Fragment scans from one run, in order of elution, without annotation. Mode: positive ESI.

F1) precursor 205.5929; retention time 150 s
strong (>30%): 161.0648 183.0777
medium (5-30%): 126.0429 139.0536 145.0168 148.0545 163.0262 181.0357 189.0452
weak (<5%): 100.9899 119.0027 176.0722 196.0876

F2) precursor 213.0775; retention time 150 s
strong (>30%): 213.0770
medium (5-30%): 89.0562 117.9755 125.0246 138.0329 146.0395 147.0371 151.0493 158.9710 161.0447 163.0486 167.0551 170.9111 174.0993 177.1308 182.0598 191.0554 203.0236 203.0759 205.0160 209.0619 211.0342

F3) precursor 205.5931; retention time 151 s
strong (>30%): 161.0644 183.0773
medium (5-30%): 107.0656 128.9302 139.0509 145.0154 148.0537 163.0348 181.0368 189.0435
weak (<5%): 108.0711

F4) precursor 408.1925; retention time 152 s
strong (>30%): 349.1832 408.1922
medium (5-30%): 350.1864

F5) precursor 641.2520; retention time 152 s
strong (>30%): 371.2280
medium (5-30%): 89.0587 133.0852 156.0120 177.1121 271.0319 372.2294

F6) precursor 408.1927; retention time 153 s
strong (>30%): 349.1836 408.1929
medium (5-30%): 350.1889

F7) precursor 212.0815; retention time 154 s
strong (>30%): 183.0785 212.0811
medium (5-30%): 93.0678 108.0424 126.0361 133.0173 133.9541 135.0492 139.0506 139.0968 143.9993 149.9402 161.0567 173.0743 177.0408 183.1129 205.0155

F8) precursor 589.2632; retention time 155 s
strong (>30%): 571.2484 589.2623
medium (5-30%): 95.0843 121.0628 186.0328 201.0409 292.0715 293.0136 304.9771 313.1703 319.0848 342.1340 365.8117 392.9070 461.7513 463.2515 481.2595 525.7831 526.3089 537.3161 543.2234 587.2263

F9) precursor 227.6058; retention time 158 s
strong (>30%): 161.0633 183.0778 205.0905 207.0566
medium (5-30%): 126.0431 139.0502 145.0177 148.0551 160.0575 163.0276 174.0772 181.0368 189.0438 196.0862 205.0485 206.0963 225.0634
weak (<5%): 122.1419 139.0288 171.0347 185.0782 208.0607

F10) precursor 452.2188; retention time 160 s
strong (>30%): 393.2095 452.2186
medium (5-30%): 394.2137
weak (<5%): 395.2128

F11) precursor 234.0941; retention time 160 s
strong (>30%): 234.0940
medium (5-30%): 139.0504 152.0619 161.0665 163.0265 181.0646 182.0578 183.0782 205.0917
weak (<5%): 91.0213 145.0169 155.9747 160.9936 168.9449 186.9977 189.0238 190.0670 205.0175 207.0590 214.9732 215.1676 225.0488

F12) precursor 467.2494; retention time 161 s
strong (>30%): 407.1870 465.1941 467.2474
weak (<5%): 408.1841

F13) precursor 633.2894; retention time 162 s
strong (>30%): 633.2897
medium (5-30%): 177.0222 197.1315 217.1058 231.0481 257.1072 418.0962 431.2152 463.2642 464.1247 477.1508 501.9981 507.2849 508.2892 540.1411 587.2416 589.7313 605.8759 613.2908 615.1884 615.2816 622.0406

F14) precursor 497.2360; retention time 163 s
strong (>30%): 497.2350
medium (5-30%): 495.2417
weak (<5%): 107.0840 129.1014 267.0433 268.8170 286.0000 354.0465 375.9958 393.1677 419.2610 433.0747 438.7393 444.9061

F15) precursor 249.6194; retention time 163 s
strong (>30%): 161.0648 205.0905 207.0554 227.1056
medium (5-30%): 89.0586 126.0426 145.0168 152.0558 163.0279 174.0742 181.0362 183.0765 189.0467 218.0979 225.0646 233.0707
weak (<5%): 139.0540 196.0885

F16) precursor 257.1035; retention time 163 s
strong (>30%): 257.1031
medium (5-30%): 89.0614 116.9630 125.0243 134.9723 138.0339 147.0395 160.0454 179.0018 182.0595 204.0720 205.0124 235.0936 249.0432
weak (<5%): 130.9617 137.9864 146.0439 149.9594 172.0624 204.0345 213.0610 225.0905

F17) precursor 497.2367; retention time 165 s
strong (>30%): 495.2416
medium (5-30%): 437.2352 497.2378

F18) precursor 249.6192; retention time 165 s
strong (>30%): 161.0648 183.0793 205.0911 227.1060
medium (5-30%): 89.0585 139.0548 145.0163 163.0283 174.0735 181.0427 189.0424 194.9704 196.0849 207.0535 225.0591 233.0715 242.1241
weak (<5%): 117.0408 117.0907 152.8300 162.0704 226.9553

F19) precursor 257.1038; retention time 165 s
strong (>30%): 89.0621 155.0481 160.0498 161.0635 168.0518 178.9978 182.0604 183.0788 205.0898 227.1080 235.0969
medium (5-30%): 131.0290 138.0366 146.0426 152.0649 161.0393 174.0720 203.0731 206.0668 207.0555 221.0704 232.9365

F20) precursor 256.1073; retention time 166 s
strong (>30%): 256.1059
medium (5-30%): 139.0477 147.0378 152.0602 161.0669 163.0244 183.0749 196.0832 205.0901 207.0552 225.0933 227.1044 251.0839
weak (<5%): 145.0195 146.0461 148.0563 154.9434 169.0558 190.0649 207.0935 233.0663 234.0931

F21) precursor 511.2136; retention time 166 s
strong (>30%): 509.2212 511.2144
medium (5-30%): 233.0728 451.2139 509.0649
weak (<5%): 207.0512 481.1087

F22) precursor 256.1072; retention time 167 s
strong (>30%): 256.1069
medium (5-30%): 122.0701 139.0536 146.0405 166.9784 183.0773 205.0821 217.0078 218.0251 227.1036 231.0569 233.0690
weak (<5%): 133.0850 163.0267

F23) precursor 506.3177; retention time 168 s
strong (>30%): 89.0591 133.0851 177.1131 503.3086 504.3121
medium (5-30%): 87.0422 90.0639 103.0373 103.0736 131.0687 134.0904 175.0924 178.1127 221.1383 265.1706 371.2319 441.2653 451.2124 459.2774 487.2340 504.2651 506.3166

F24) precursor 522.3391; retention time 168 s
strong (>30%): 89.0591 133.0858 503.3063 520.3327
medium (5-30%): 177.1117 221.1380 504.3102 522.3374
weak (<5%): 265.1649 505.3110

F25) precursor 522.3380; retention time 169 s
strong (>30%): 89.0589 133.0857 503.3063 520.3326
medium (5-30%): 177.1121 221.1383 271.1310 504.3100
weak (<5%): 522.3391

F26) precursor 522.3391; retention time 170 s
strong (>30%): 89.0590 133.0856 503.3059 520.3325
medium (5-30%): 177.1120 221.1387 504.3116 505.3141
weak (<5%): 265.1647 522.3386

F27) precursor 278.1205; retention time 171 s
strong (>30%): 278.1192
medium (5-30%): 76.9966 105.9160 120.0252 121.0636 124.0310 146.0189 146.0413 147.0344 148.0591 161.0657 168.0551 174.0691 181.0638 196.0878 205.0217 205.0938 207.0508 218.1040 227.1096 249.0395 265.0945

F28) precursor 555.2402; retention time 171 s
strong (>30%): 553.2482 555.2395
medium (5-30%): 207.0545
weak (<5%): 89.0558 116.0756 143.9769 149.0969 212.9364 234.0714 245.0144 250.0501 264.0293 276.1669 419.2223 495.2300 498.1455 508.2966 509.0261 535.1673 536.2053 552.2977 553.1960

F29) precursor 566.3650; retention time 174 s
strong (>30%): 133.0856 547.3326 564.3591
medium (5-30%): 89.0591 177.1123 548.3361 566.3660
weak (<5%): 221.1388

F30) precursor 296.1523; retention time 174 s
strong (>30%): 294.1508 296.1486
medium (5-30%): 125.0651 133.0885 145.0181 163.0321 193.0710 211.0330 279.0950
weak (<5%): 96.9930 129.0522 142.9800 168.1528 169.0017 177.0822 193.0374 208.0545 222.0207 249.1657 276.1087 281.0921 286.8359

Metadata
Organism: Homo sapiens
Instrument: maXis
Preparation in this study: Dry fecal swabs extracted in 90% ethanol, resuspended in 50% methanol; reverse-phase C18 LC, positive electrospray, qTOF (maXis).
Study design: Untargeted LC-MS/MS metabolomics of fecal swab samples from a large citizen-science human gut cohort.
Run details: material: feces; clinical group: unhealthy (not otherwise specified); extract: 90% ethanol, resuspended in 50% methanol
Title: AmericanGut3K dataset
MassIVE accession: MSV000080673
